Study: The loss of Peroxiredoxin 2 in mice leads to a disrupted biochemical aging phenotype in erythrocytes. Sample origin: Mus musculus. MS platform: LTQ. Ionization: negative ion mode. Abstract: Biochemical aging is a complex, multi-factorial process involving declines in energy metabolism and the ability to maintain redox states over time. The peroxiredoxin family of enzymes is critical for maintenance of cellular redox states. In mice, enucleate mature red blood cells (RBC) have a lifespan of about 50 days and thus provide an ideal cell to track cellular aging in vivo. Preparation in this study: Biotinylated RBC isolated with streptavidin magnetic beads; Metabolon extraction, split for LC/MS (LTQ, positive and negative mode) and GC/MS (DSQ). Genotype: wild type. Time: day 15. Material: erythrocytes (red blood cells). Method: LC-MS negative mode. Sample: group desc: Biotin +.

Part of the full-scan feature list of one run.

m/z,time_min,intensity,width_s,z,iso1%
690.9,5.75,7.1e3,12,-,-
436.6,5.75,5.8e3,2,-,-
235.2,5.75,5.8e3,7,-,-
275.2,5.75,5.2e3,4,-,-
292.5,5.75,5.0e3,6,-,-
210.1,5.75,4.9e3,6,-,-
400.2,5.75,4.7e3,5,-,-
695.7,5.75,4.6e3,7,-,-
665.9,5.75,4.5e3,6,-,-
291.5,5.75,4.0e3,4,-,-
854.5,5.75,3.2e3,3,-,-
685.3,5.75,3.2e3,3,-,-
691.7,5.76,1.0e4,13,-,-
782.4,5.76,1.0e4,4,1,42
595.1,5.76,1.0e4,3,-,-
859.4,5.76,9.4e3,9,-,-
420.4,5.76,8.9e3,11,-,-
442.6,5.76,6.7e3,3,-,-
178.5,5.76,6.2e3,4,-,-
903.7,5.76,5.8e3,2,-,-
687.1,5.76,5.3e3,4,1,59
242.3,5.76,5.2e3,10,-,-
342.9,5.76,5.2e3,4,-,-
535.9,5.76,4.4e3,3,-,-
616.3,5.76,4.2e3,4,-,-
291.2,5.76,4.1e3,14,-,-
474.4,5.76,4.0e3,5,-,-
289.2,5.76,3.4e3,8,-,-
509.8,5.76,3.1e3,5,-,-
600.5,5.76,2.8e3,6,-,-
272.4,5.76,2.7e3,6,-,-
594.0,5.77,1.0e4,3,-,-
690.5,5.77,8.9e3,3,-,-
794.1,5.77,8.8e3,2,-,-
296.7,5.77,6.7e3,3,-,-
231.2,5.77,5.7e3,15,-,-
602.5,5.77,4.3e3,3,-,-
342.4,5.77,4.0e3,9,-,-
680.8,5.77,3.6e3,6,-,-
499.1,5.77,3.4e3,4,-,-
